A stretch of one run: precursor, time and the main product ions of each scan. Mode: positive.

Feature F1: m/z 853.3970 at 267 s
{237.1542, 229},
{315.1323, 327},
{323.0905, 933},
{324.0917, 312},
{439.1861, 895},
{463.1931, 216},
{559.2435, 193},
{587.2411, 989},
{588.2387, 454},
{589.2404, 225},
{593.3270, 194},
{617.2478, 999},
{618.2490, 472},
{853.4088, 185}

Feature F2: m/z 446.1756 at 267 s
{116.0745, 347},
{124.0791, 388},
{136.0619, 384},
{137.0643, 700},
{138.0575, 409},
{144.1028, 453},
{187.1549, 354},
{220.1360, 350},
{247.0884, 364},
{354.2529, 563},
{372.2404, 467},
{444.2336, 347},
{444.2915, 398},
{446.1784, 999}

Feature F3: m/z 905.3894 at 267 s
{374.2382, 10},
{439.1886, 5},
{461.1844, 5},
{511.2761, 6},
{593.3337, 13},
{594.3339, 6},
{903.3879, 10},
{905.3927, 999}

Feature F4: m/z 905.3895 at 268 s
{591.2715, 10},
{591.3123, 6},
{593.3334, 11},
{594.3313, 9},
{902.3568, 5},
{903.3762, 31},
{905.3929, 999}

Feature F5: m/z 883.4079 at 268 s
{250.1445, 48},
{315.1306, 54},
{323.0897, 343},
{324.0940, 81},
{422.1584, 47},
{439.1839, 215},
{440.1888, 60},
{493.1963, 72},
{589.2528, 182},
{590.2547, 60},
{617.2481, 999},
{618.2501, 398},
{619.2496, 76},
{883.4152, 97}

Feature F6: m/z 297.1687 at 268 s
{110.0675, 186},
{124.0784, 435},
{125.0858, 261},
{126.0968, 266},
{136.0790, 133},
{164.0750, 432},
{180.1021, 219},
{211.1243, 230},
{225.1419, 159},
{227.1506, 100},
{271.1342, 153},
{283.1444, 132},
{285.1599, 999},
{286.1628, 172}

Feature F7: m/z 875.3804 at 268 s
{180.1032, 81},
{267.1759, 101},
{293.1548, 109},
{349.1752, 109},
{351.0883, 83},
{353.0993, 283},
{369.0638, 154},
{387.0744, 178},
{461.1875, 90},
{591.3154, 144},
{593.3179, 201},
{683.3366, 94},
{873.3806, 89},
{875.3838, 999}

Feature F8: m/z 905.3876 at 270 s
{137.0636, 31},
{180.1013, 40},
{263.1421, 19},
{387.0704, 29},
{422.2133, 23},
{436.1618, 21},
{468.2522, 24},
{470.2269, 23},
{503.1857, 23},
{537.2538, 21},
{594.3311, 45},
{617.2258, 28},
{903.3783, 102},
{905.3883, 999}

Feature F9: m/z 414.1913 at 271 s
{81.0713, 96},
{109.0682, 131},
{109.1070, 104},
{130.0624, 107},
{147.0851, 105},
{151.0774, 999},
{153.0858, 96},
{177.0681, 120},
{183.0745, 89},
{191.1092, 204},
{224.1644, 109},
{277.1027, 103},
{278.0138, 86},
{387.0765, 103}

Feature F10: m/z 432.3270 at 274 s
{118.0897, 999},
{119.0944, 109},
{120.0848, 52},
{121.1046, 64},
{126.1327, 108},
{137.0625, 94},
{154.1172, 58},
{157.1038, 46},
{164.1488, 49},
{180.1029, 38},
{259.0914, 66},
{270.1515, 48},
{298.1292, 39},
{351.1724, 47}

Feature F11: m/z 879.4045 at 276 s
{145.0311, 403},
{177.0531, 564},
{181.0430, 414},
{191.0774, 344},
{214.1633, 384},
{293.1521, 999},
{331.1147, 439},
{377.1971, 351},
{425.2145, 406},
{439.1877, 578},
{441.1987, 436},
{472.2360, 377},
{637.2568, 362},
{792.2860, 436}

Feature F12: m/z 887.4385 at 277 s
{205.0807, 103},
{244.1305, 71},
{250.1415, 345},
{267.1699, 999},
{268.1697, 134},
{303.1711, 132},
{355.1201, 78},
{443.2219, 71},
{593.2918, 79},
{605.2651, 83},
{621.2774, 195},
{692.3562, 108},
{693.3687, 98},
{887.4413, 677}

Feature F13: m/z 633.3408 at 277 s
{137.0699, 99},
{177.0580, 82},
{202.0857, 101},
{264.1228, 999},
{265.1290, 231},
{277.1973, 67},
{295.1028, 73},
{304.0481, 65},
{329.1418, 64},
{341.1894, 70},
{377.2069, 201},
{378.2186, 109},
{405.2037, 73},
{406.2106, 69}

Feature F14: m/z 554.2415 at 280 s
{120.0842, 167},
{137.0634, 120},
{148.0059, 386},
{153.0975, 112},
{162.0552, 115},
{163.0425, 155},
{180.1072, 136},
{363.1022, 97},
{373.1997, 106},
{498.2137, 89},
{536.2396, 189},
{538.2129, 99},
{551.3666, 150},
{554.2414, 999}

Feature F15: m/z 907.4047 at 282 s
{120.0859, 11},
{137.0607, 13},
{264.1434, 11},
{267.1855, 12},
{305.1837, 10},
{532.2587, 12},
{557.2859, 13},
{601.7460, 10},
{641.2499, 21},
{642.2664, 13},
{882.2996, 11},
{905.3929, 79},
{905.5298, 15},
{907.4106, 999}

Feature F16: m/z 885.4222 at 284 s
{177.0552, 37},
{250.1395, 106},
{251.1484, 38},
{267.1684, 999},
{268.1759, 132},
{353.0977, 163},
{354.1001, 86},
{424.1761, 57},
{441.2004, 56},
{465.1986, 45},
{619.2631, 639},
{620.2675, 231},
{621.2618, 60},
{885.4313, 182}

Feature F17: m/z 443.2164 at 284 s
{137.0629, 999},
{138.0646, 102},
{148.0043, 220},
{177.0565, 360},
{227.1364, 102},
{243.2053, 143},
{250.1422, 302},
{267.1689, 657},
{268.1671, 134},
{301.2113, 112},
{353.0962, 120},
{371.2581, 181},
{441.1981, 110},
{441.2536, 134}

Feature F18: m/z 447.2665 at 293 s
{105.0762, 46},
{123.0814, 43},
{140.0701, 43},
{145.0977, 50},
{149.0301, 45},
{151.0774, 999},
{161.1349, 47},
{177.0575, 55},
{180.0889, 54},
{223.1454, 59},
{245.0622, 54},
{257.1072, 47},
{335.1095, 49},
{445.2579, 53}

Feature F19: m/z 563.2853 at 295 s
{116.0762, 268},
{120.0841, 188},
{124.1169, 165},
{169.1375, 157},
{181.1347, 401},
{209.1279, 133},
{225.1597, 999},
{253.1549, 445},
{263.1353, 312},
{264.1395, 145},
{273.1605, 127},
{355.2723, 173},
{445.2224, 127},
{561.3281, 207}

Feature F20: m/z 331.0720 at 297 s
{97.0299, 69},
{131.0865, 75},
{133.1060, 75},
{159.1196, 85},
{166.0605, 148},
{167.0719, 200},
{182.0599, 309},
{194.0645, 124},
{195.0724, 119},
{196.0260, 82},
{201.0502, 72},
{228.0463, 999},
{272.2109, 69},
{287.0424, 70}

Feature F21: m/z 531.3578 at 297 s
{110.0764, 209},
{142.9431, 285},
{156.0795, 999},
{180.1056, 160},
{333.0918, 88},
{429.2299, 111},
{447.2415, 208},
{465.2458, 209},
{494.3355, 228},
{495.3361, 95},
{512.3508, 331},
{513.3260, 104},
{529.3016, 80},
{531.3528, 358}

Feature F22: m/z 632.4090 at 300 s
{223.0937, 64},
{337.2497, 107},
{355.2608, 999},
{356.2643, 148},
{357.2596, 66},
{373.2702, 533},
{374.2768, 192},
{431.2762, 450},
{432.2794, 198},
{447.2362, 86},
{465.2465, 106},
{466.2563, 68},
{615.3066, 68},
{632.4112, 193}

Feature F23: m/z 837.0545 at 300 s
{355.2621, 94},
{373.2718, 183},
{374.2761, 42},
{391.2827, 49},
{426.3186, 194},
{427.3221, 56},
{429.2568, 52},
{431.2746, 999},
{432.2776, 172},
{449.2833, 32},
{632.4099, 64},
{632.9115, 42}

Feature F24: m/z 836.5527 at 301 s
{355.2607, 78},
{373.2723, 142},
{374.2759, 44},
{391.2833, 65},
{426.3206, 160},
{427.3248, 46},
{429.2563, 106},
{430.2638, 39},
{431.2741, 999},
{432.2795, 166},
{449.2854, 59}

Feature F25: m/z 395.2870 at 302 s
{105.0735, 342},
{147.0826, 999},
{157.1022, 327},
{161.0986, 342},
{163.0776, 629},
{171.1167, 336},
{175.0778, 467},
{175.1130, 530},
{185.0969, 400},
{203.1046, 319},
{227.1777, 526},
{245.1913, 620},
{255.1727, 323},
{330.2403, 500}

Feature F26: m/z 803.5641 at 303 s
{341.2467, 999},
{355.2593, 581},
{359.2602, 565},
{360.2637, 128},
{373.2747, 378},
{377.2758, 409},
{378.2833, 153},
{393.0860, 215},
{393.1934, 154},
{395.2450, 175},
{395.2909, 997},
{396.2906, 142},
{397.1666, 137},
{397.2099, 122}

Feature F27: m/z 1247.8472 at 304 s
{431.2264, 47},
{431.2759, 999},
{432.2771, 249},
{433.2823, 32},
{839.5668, 169},
{840.5627, 121}

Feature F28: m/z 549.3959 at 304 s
{137.0586, 68},
{158.0942, 73},
{175.1203, 163},
{177.0516, 74},
{180.1034, 72},
{295.2489, 68},
{355.2616, 66},
{427.1901, 160},
{445.2039, 96},
{465.2484, 91},
{523.2901, 71},
{531.3846, 102},
{547.3630, 122},
{549.3956, 999}

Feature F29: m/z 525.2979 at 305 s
{120.0877, 82},
{121.1071, 128},
{137.0632, 76},
{148.0047, 83},
{149.1028, 76},
{153.0572, 84},
{159.1203, 97},
{197.1324, 89},
{198.1143, 98},
{299.0575, 88},
{331.0781, 174},
{447.2384, 77},
{486.2857, 76},
{525.3021, 999}

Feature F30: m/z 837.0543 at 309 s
{373.2715, 49},
{391.2822, 65},
{426.3191, 65},
{431.2741, 999},
{432.2775, 180},
{632.4103, 156},
{632.9128, 129},
{633.4144, 51}

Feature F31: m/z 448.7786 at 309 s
{119.0908, 48},
{159.1167, 145},
{161.1359, 53},
{165.1299, 52},
{195.1392, 77},
{319.2371, 61},
{337.2480, 97},
{355.2617, 506},
{356.2643, 102},
{373.2691, 140},
{429.2275, 281},
{430.2300, 106},
{446.2788, 70},
{447.2396, 999}

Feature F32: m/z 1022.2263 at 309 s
{355.2598, 94},
{373.2724, 480},
{374.2760, 124},
{391.2821, 999},
{392.2855, 289},
{393.2870, 43},
{817.5804, 487},
{818.5841, 244},
{819.5860, 64}

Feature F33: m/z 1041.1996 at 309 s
{373.2706, 213},
{391.2840, 292},
{392.2896, 122},
{431.2702, 73},
{632.4147, 999},
{632.9145, 845},
{633.4159, 409},
{633.9144, 107},
{634.4279, 72},
{836.5570, 550},
{837.0585, 659},
{837.5622, 404},
{838.0635, 195},
{861.5542, 97}

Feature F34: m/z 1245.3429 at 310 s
{391.2827, 134},
{426.3184, 527},
{427.3239, 145},
{431.2740, 340},
{632.9080, 77},
{817.5828, 223},
{818.5815, 98},
{836.5561, 510},
{837.0577, 559},
{837.5585, 403},
{838.0652, 112},
{839.5630, 999},
{840.5627, 371},
{841.5652, 85}

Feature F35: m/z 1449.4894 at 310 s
{391.2838, 120},
{426.3226, 278},
{817.5804, 393},
{818.5859, 170},
{836.5585, 560},
{837.0601, 585},
{837.5641, 366},
{838.0555, 168},
{839.5657, 999},
{840.5627, 656},
{841.5625, 123},
{1040.7018, 156},
{1041.2014, 281},
{1041.7151, 178}

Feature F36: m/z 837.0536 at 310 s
{373.2709, 70},
{391.2813, 76},
{426.3185, 109},
{427.3202, 33},
{431.2740, 999},
{432.2773, 167},
{632.4099, 108},
{632.9129, 79},
{633.4134, 36}

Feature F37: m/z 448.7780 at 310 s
{147.1195, 95},
{159.1181, 69},
{161.1345, 99},
{199.1495, 77},
{216.1048, 61},
{255.2085, 86},
{355.2604, 638},
{356.2647, 114},
{373.2747, 198},
{411.2205, 72},
{428.2613, 72},
{429.2303, 239},
{446.2766, 77},
{447.2391, 999}

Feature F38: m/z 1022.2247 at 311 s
{355.2636, 158},
{373.2705, 613},
{374.2755, 103},
{391.2828, 999},
{392.2841, 231},
{498.2778, 85},
{520.2707, 65},
{533.3287, 96},
{613.2862, 296},
{614.2897, 89},
{616.2197, 145},
{618.2285, 170},
{817.5807, 392},
{818.5879, 169}

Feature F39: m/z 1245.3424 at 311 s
{373.2780, 175},
{426.3208, 471},
{427.3185, 212},
{429.2511, 102},
{431.2717, 370},
{632.9141, 105},
{817.5811, 175},
{818.5891, 169},
{836.5483, 104},
{837.0516, 151},
{837.5807, 166},
{839.5608, 999},
{840.5681, 390},
{841.5820, 168}

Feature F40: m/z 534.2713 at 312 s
{177.0570, 136},
{184.0755, 120},
{399.3203, 99},
{429.2267, 314},
{447.2380, 708},
{448.2430, 210},
{465.2497, 999},
{466.2520, 375},
{483.2590, 460},
{484.2661, 105},
{511.2545, 101},
{531.3293, 255},
{531.3793, 122},
{532.3609, 134}

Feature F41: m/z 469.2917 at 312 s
{305.2095, 250},
{337.2562, 131},
{355.2610, 458},
{356.2644, 111},
{373.2702, 202},
{429.2266, 206},
{430.2325, 104},
{431.2727, 897},
{447.2383, 999},
{448.2419, 130},
{465.2483, 233},
{466.2478, 97},
{466.3112, 371},
{467.3152, 270}

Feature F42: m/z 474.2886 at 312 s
{111.0818, 30},
{144.1025, 43},
{355.2562, 82},
{431.2744, 999},
{432.2769, 341},
{433.2817, 151},
{447.2381, 90},
{449.2730, 44},
{465.2404, 40}

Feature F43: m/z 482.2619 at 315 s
{86.0997, 75},
{126.1316, 77},
{132.0858, 120},
{145.1056, 75},
{147.1208, 120},
{158.0975, 283},
{160.0780, 194},
{169.1362, 234},
{176.1088, 999},
{177.1085, 82},
{188.1449, 600},
{245.1646, 133},
{289.1906, 599},
{290.1922, 174}

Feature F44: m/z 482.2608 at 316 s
{95.0903, 84},
{120.0859, 154},
{130.0712, 100},
{132.0814, 188},
{158.0982, 415},
{160.0766, 133},
{169.1373, 177},
{176.1095, 999},
{177.1144, 168},
{188.1453, 432},
{203.1226, 88},
{245.1656, 130},
{289.1914, 442},
{290.1927, 85}

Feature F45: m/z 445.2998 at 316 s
{138.0897, 49},
{153.1006, 59},
{177.0562, 73},
{181.0974, 113},
{182.1558, 45},
{187.1486, 74},
{216.1063, 70},
{269.0658, 47},
{270.2004, 48},
{314.1413, 50},
{363.1757, 44},
{366.2275, 53},
{427.2506, 180},
{445.3033, 999}

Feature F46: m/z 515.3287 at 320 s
{116.0770, 357},
{144.0922, 251},
{145.1063, 333},
{193.0197, 275},
{195.1029, 359},
{255.2209, 415},
{333.1364, 295},
{333.1700, 307},
{352.1489, 292},
{357.2004, 313},
{389.2127, 280},
{415.2493, 251},
{480.2990, 237},
{513.3167, 999}

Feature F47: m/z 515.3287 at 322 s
{130.0661, 97},
{141.0217, 71},
{171.1177, 92},
{177.0575, 152},
{180.1038, 113},
{184.0851, 101},
{241.1139, 99},
{353.2345, 73},
{355.2582, 100},
{465.2433, 90},
{471.2993, 88},
{481.2365, 71},
{513.3156, 162},
{515.3318, 999}

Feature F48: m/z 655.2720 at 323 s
{86.1027, 69},
{134.0999, 67},
{146.0408, 64},
{177.0542, 78},
{180.1004, 147},
{356.2676, 82},
{463.4948, 73},
{484.2469, 63},
{502.2664, 74},
{519.2275, 109},
{536.2296, 117},
{540.2488, 76},
{542.2481, 224},
{655.2704, 999}

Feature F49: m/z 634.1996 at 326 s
{146.0614, 113},
{148.0027, 133},
{195.9599, 136},
{395.2554, 159},
{429.2674, 150},
{462.2639, 108},
{484.2540, 122},
{502.2662, 238},
{520.2715, 379},
{521.2744, 234},
{534.2238, 110},
{536.2345, 999},
{537.2429, 275},
{538.2721, 133}

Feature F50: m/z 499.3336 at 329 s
{95.0525, 99},
{126.0234, 115},
{151.0739, 88},
{159.1261, 94},
{199.1547, 138},
{208.0602, 98},
{210.0902, 106},
{213.1647, 147},
{225.1195, 97},
{227.1446, 192},
{337.2459, 125},
{413.2566, 123},
{497.3230, 508},
{499.3367, 999}

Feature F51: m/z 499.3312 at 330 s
{126.0243, 61},
{157.0961, 63},
{162.0590, 64},
{208.0697, 68},
{209.1296, 102},
{227.1449, 92},
{338.2569, 69},
{353.1999, 72},
{453.2564, 66},
{481.3285, 61},
{482.3315, 79},
{497.2836, 95},
{497.3310, 95},
{499.3355, 999}

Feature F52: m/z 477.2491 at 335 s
{123.0462, 118},
{149.0923, 95},
{187.1464, 71},
{189.1245, 125},
{205.1572, 70},
{251.0874, 135},
{369.2032, 81},
{395.2259, 100},
{413.2285, 211},
{431.2448, 579},
{432.2569, 113},
{449.2535, 999},
{450.2534, 401},
{467.2582, 103}

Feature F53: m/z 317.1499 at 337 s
{138.0958, 53},
{180.1040, 999},
{181.1063, 121},
{204.0340, 47},
{206.0457, 74},
{207.0523, 33},
{214.0785, 33},
{222.0454, 40},
{224.0634, 116},
{225.0636, 33},
{240.0536, 153},
{242.0694, 247},
{243.0692, 34},
{258.0658, 94}

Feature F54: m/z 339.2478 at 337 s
{120.0839, 127},
{121.0927, 59},
{124.0762, 44},
{138.0925, 70},
{180.1026, 999},
{181.1051, 214},
{204.0325, 119},
{206.0508, 138},
{214.0740, 72},
{222.0443, 52},
{224.0598, 185},
{240.0529, 296},
{242.0692, 444},
{258.0648, 158}

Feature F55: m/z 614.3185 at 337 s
{180.1025, 394},
{202.0829, 176},
{208.0588, 102},
{303.1680, 274},
{304.1710, 56},
{313.1515, 999},
{314.1548, 135},
{315.1683, 340},
{325.1508, 683},
{326.1541, 67},
{327.1674, 130},
{462.2660, 120},
{480.2720, 64},
{498.2808, 61}

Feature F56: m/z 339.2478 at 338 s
{120.0863, 67},
{121.0934, 51},
{138.0927, 111},
{180.1029, 999},
{181.1055, 117},
{196.0653, 53},
{204.0327, 63},
{206.0465, 130},
{222.0423, 56},
{224.0589, 159},
{240.0528, 246},
{242.0695, 371},
{243.0723, 56},
{258.0619, 121}

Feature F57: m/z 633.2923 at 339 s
{180.1033, 999},
{329.1176, 189},
{347.1219, 703},
{349.1450, 481},
{365.1371, 680},
{366.1385, 284},
{367.1524, 688},
{385.1474, 207},
{401.1378, 179},
{508.2122, 394},
{510.2270, 202},
{536.2304, 509},
{631.2832, 278},
{633.2919, 504}

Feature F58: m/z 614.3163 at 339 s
{180.1029, 652},
{181.1059, 67},
{202.0855, 153},
{208.0593, 60},
{303.1689, 414},
{304.1726, 80},
{305.1837, 126},
{313.1500, 999},
{314.1530, 135},
{315.1657, 222},
{325.1504, 722},
{326.1547, 89},
{327.1667, 102},
{462.2623, 69}

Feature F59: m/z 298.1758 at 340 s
{108.0854, 125},
{110.0657, 138},
{126.0904, 99},
{131.0723, 67},
{136.0778, 75},
{145.1019, 69},
{164.0745, 102},
{166.0871, 549},
{167.0886, 103},
{168.1011, 202},
{179.0940, 77},
{180.1008, 999},
{181.1075, 89},
{271.1406, 133}

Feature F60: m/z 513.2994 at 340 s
{109.1049, 53},
{180.1020, 999},
{181.1052, 109},
{225.1087, 58},
{303.1718, 300},
{317.1453, 66},
{347.1295, 154},
{349.1415, 128},
{365.1344, 316},
{366.1342, 52},
{367.1475, 200},
{368.1568, 52},
{510.2596, 82},
{511.3162, 123}

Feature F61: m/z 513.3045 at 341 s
{124.0779, 100},
{180.1030, 999},
{181.1089, 120},
{303.1701, 224},
{347.1266, 130},
{349.1450, 165},
{365.1373, 347},
{367.1508, 157},
{447.1980, 84},
{465.2578, 122},
{510.2578, 251},
{511.2578, 232},
{511.2902, 190},
{513.3108, 696}

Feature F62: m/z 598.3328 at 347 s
{126.0215, 30},
{162.0568, 999},
{163.0594, 89},
{180.1031, 560},
{181.1047, 43},
{190.0506, 425},
{191.0537, 74},
{208.0606, 613},
{209.0641, 73},
{303.1685, 61},
{337.2528, 105},
{355.2589, 41},
{462.2656, 72}

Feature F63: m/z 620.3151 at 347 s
{148.0054, 130},
{202.0853, 81},
{230.0439, 999},
{231.0482, 140},
{313.1570, 101},
{315.1677, 130},
{325.1541, 76},
{393.9797, 75},
{395.2585, 127},
{413.2702, 120},
{502.2556, 152},
{540.0118, 229},
{558.0187, 91},
{620.3162, 415}

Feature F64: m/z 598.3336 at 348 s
{126.0262, 47},
{126.0930, 43},
{162.0569, 832},
{163.0592, 62},
{180.1030, 999},
{181.1049, 162},
{190.0508, 313},
{208.0613, 340},
{303.1726, 84},
{304.1714, 64},
{305.1852, 62},
{337.2519, 150},
{338.2520, 46},
{462.2670, 144}

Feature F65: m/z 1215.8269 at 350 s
{274.9416, 66},
{431.2757, 67},
{437.2611, 73},
{627.2748, 75},
{696.2198, 61},
{761.2988, 74},
{821.4924, 90},
{821.5451, 135},
{822.4163, 95},
{822.5501, 67},
{823.5347, 999},
{824.5351, 521},
{825.5396, 279},
{1215.8247, 131}

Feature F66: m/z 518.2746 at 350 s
{212.1416, 62},
{395.2165, 81},
{413.2338, 438},
{414.2289, 169},
{431.2437, 999},
{432.2491, 163},
{433.2424, 99},
{449.2555, 701},
{450.2582, 184},
{467.2638, 500},
{468.2796, 64},
{495.2560, 68},
{515.3595, 92},
{516.3373, 96}

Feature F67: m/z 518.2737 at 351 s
{395.2169, 155},
{413.2350, 540},
{429.2327, 157},
{431.2426, 651},
{432.2484, 276},
{447.2406, 181},
{449.2582, 999},
{450.2497, 123},
{465.2497, 324},
{466.2679, 131},
{467.2642, 392},
{468.2667, 213},
{515.3303, 150},
{516.3387, 136}

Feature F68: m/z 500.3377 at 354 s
{107.0876, 101},
{117.0743, 105},
{135.1133, 96},
{145.1010, 127},
{162.0563, 135},
{195.0033, 112},
{211.1520, 115},
{277.1303, 94},
{388.1949, 96},
{404.2646, 115},
{481.3182, 151},
{497.3255, 211},
{498.3242, 192},
{500.3416, 999}

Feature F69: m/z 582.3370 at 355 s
{146.0624, 999},
{147.0647, 109},
{174.0569, 280},
{175.0615, 40},
{192.0665, 393},
{193.0710, 43},
{355.2701, 43}

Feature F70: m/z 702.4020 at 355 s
{116.0747, 91},
{227.1768, 42},
{229.1546, 71},
{287.1734, 99},
{315.1588, 47},
{333.1788, 999},
{334.1810, 245},
{446.2506, 63},
{474.2543, 121},
{475.2597, 54},
{543.3176, 37},
{587.3281, 55},
{588.3336, 57},
{670.3692, 38}

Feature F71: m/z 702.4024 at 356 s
{229.1557, 60},
{277.1022, 59},
{287.1755, 84},
{311.1440, 60},
{315.1717, 114},
{333.1781, 999},
{334.1753, 131},
{337.1523, 64},
{343.1626, 67},
{362.2587, 81},
{402.2365, 104},
{474.2536, 184},
{580.2855, 63},
{644.0093, 95}

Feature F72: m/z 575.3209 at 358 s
{116.0729, 149},
{124.1159, 112},
{158.0984, 81},
{172.1181, 148},
{206.1046, 158},
{229.1532, 94},
{271.1789, 999},
{272.1812, 224},
{299.1749, 538},
{300.1733, 87},
{319.1837, 200},
{347.1816, 69},
{412.2537, 89},
{413.2628, 86}

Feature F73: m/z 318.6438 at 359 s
{145.1028, 99},
{147.1195, 77},
{159.1157, 88},
{165.0929, 90},
{228.0555, 89},
{238.0369, 154},
{246.0039, 189},
{256.0509, 372},
{264.0171, 229},
{265.0208, 120},
{282.0277, 999},
{283.0309, 102},
{300.0387, 175},
{301.0415, 67}

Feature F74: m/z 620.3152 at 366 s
{148.0055, 212},
{230.0422, 999},
{231.0450, 180},
{393.9713, 118},
{413.2715, 134},
{415.9694, 100},
{477.9737, 157},
{484.2594, 151},
{485.2523, 95},
{502.2674, 110},
{540.0082, 340},
{558.0128, 173},
{617.4269, 98},
{620.3154, 620}

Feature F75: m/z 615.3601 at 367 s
{148.0093, 132},
{159.1161, 99},
{162.0578, 459},
{190.0492, 442},
{202.0942, 113},
{208.0600, 999},
{209.0655, 246},
{337.2508, 167},
{355.2630, 469},
{356.2638, 248},
{462.2688, 435},
{463.2640, 279},
{480.2824, 129},
{502.2765, 130}

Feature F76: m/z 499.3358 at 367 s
{91.0598, 42},
{165.0932, 40},
{176.9918, 42},
{191.1684, 41},
{195.0015, 148},
{225.0978, 38},
{229.0404, 36},
{337.2051, 33},
{353.1729, 34},
{399.2477, 70},
{437.1851, 61},
{459.3432, 40},
{497.3317, 96},
{499.3374, 999}

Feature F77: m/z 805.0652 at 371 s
{357.2767, 251},
{358.2801, 73},
{375.2868, 83},
{410.3239, 176},
{411.3273, 55},
{415.2793, 999},
{416.2831, 171},
{433.2898, 161},
{608.4176, 240},
{608.9193, 216},
{609.4208, 102},
{785.5907, 35}

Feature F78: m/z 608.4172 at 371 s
{339.2651, 52},
{357.2764, 999},
{358.2797, 259},
{359.2844, 42},
{449.2562, 73},
{467.2659, 58},
{608.4185, 38}

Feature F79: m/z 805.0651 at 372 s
{357.2773, 229},
{358.2806, 60},
{375.2885, 77},
{410.3253, 135},
{411.3291, 40},
{415.2801, 999},
{416.2840, 179},
{433.2911, 166},
{434.2937, 33},
{608.4203, 223},
{608.9215, 195},
{609.4222, 75}

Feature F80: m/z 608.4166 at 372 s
{339.2685, 40},
{357.2769, 999},
{358.2808, 245},
{449.2540, 82},
{467.2689, 60},
{608.4187, 41}

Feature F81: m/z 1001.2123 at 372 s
{357.2762, 93},
{358.2765, 39},
{375.2919, 78},
{608.4194, 999},
{608.9235, 763},
{609.4216, 359},
{609.9203, 89},
{613.2740, 62},
{785.5880, 104},
{804.5660, 154},
{805.0728, 174},
{805.5590, 42},
{806.0726, 43},
{823.5380, 62}

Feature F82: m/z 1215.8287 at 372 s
{431.2532, 106},
{432.2614, 48},
{823.5386, 999},
{824.5404, 553},
{825.5439, 153}

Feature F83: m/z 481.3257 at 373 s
{79.0612, 102},
{133.1035, 75},
{191.1059, 132},
{306.2765, 235},
{307.2849, 172},
{313.2121, 75},
{341.2085, 225},
{357.2732, 90},
{397.2704, 150},
{431.2347, 150},
{437.2631, 523},
{438.2661, 154},
{451.2673, 115},
{481.3307, 999}

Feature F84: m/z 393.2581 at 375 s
{92.0631, 60},
{107.0914, 102},
{119.0924, 92},
{133.1049, 65},
{135.1180, 101},
{195.0735, 66},
{207.9268, 64},
{224.1068, 63},
{247.0956, 84},
{261.2288, 65},
{319.2457, 59},
{355.2584, 81},
{357.2773, 80},
{393.2581, 999}

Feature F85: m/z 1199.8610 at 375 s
{413.2650, 581},
{414.2668, 183},
{415.2817, 999},
{416.2821, 210},
{419.1814, 99},
{433.2938, 171},
{434.2940, 71},
{805.4515, 64},
{805.5557, 61},
{806.5609, 40},
{807.4907, 50},
{807.5776, 559},
{808.5766, 338},
{809.5790, 79}

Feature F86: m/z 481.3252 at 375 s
{149.0999, 140},
{159.1157, 107},
{184.0747, 136},
{189.1271, 113},
{306.2742, 234},
{307.2763, 93},
{397.2700, 125},
{433.2499, 101},
{435.2492, 130},
{437.2135, 103},
{437.2638, 576},
{438.2654, 166},
{449.2506, 85},
{481.3265, 999}

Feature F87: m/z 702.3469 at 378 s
{147.1195, 85},
{184.0730, 85},
{192.0679, 188},
{295.2248, 81},
{313.1810, 78},
{335.1333, 92},
{335.2172, 154},
{355.2596, 203},
{357.2744, 248},
{371.2123, 82},
{393.2586, 215},
{473.2765, 86},
{620.2916, 102},
{702.3490, 999}

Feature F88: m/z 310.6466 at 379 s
{145.1044, 119},
{161.1306, 57},
{199.1526, 101},
{202.0166, 65},
{220.0306, 89},
{230.0119, 259},
{238.0388, 155},
{240.0552, 213},
{248.0233, 222},
{249.0258, 67},
{266.0332, 999},
{267.0358, 78},
{284.0446, 98},
{285.0451, 59}

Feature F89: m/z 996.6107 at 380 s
{192.0686, 271},
{193.0690, 44},
{337.2727, 35},
{355.2667, 69},
{419.1755, 37},
{478.2951, 39},
{546.3116, 40},
{582.3442, 82},
{584.3541, 39},
{601.3596, 101},
{604.3244, 999},
{605.3273, 284},
{606.3307, 93},
{620.3019, 53}

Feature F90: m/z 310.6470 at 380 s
{147.1192, 55},
{159.1204, 117},
{186.0252, 54},
{199.1455, 54},
{202.0179, 86},
{222.0428, 80},
{230.0147, 121},
{231.0130, 65},
{238.0387, 301},
{240.0549, 195},
{248.0233, 250},
{266.0330, 999},
{267.0372, 82},
{284.0441, 163}

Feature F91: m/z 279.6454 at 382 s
{86.1008, 92},
{104.1113, 408},
{112.9942, 75},
{125.0040, 193},
{131.0047, 109},
{149.0142, 196},
{167.0238, 72},
{172.9534, 103},
{184.0749, 999},
{190.9641, 210},
{198.9684, 90},
{216.9800, 407},
{228.9781, 215},
{240.0981, 80}

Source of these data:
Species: Mus musculus
Mass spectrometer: maXis 4G
Extract: methanol-water (7:3)
Time: time point 1
Treatment: glycocholic acid gavage
Material: feces
Title: Bile acids gavage experiment
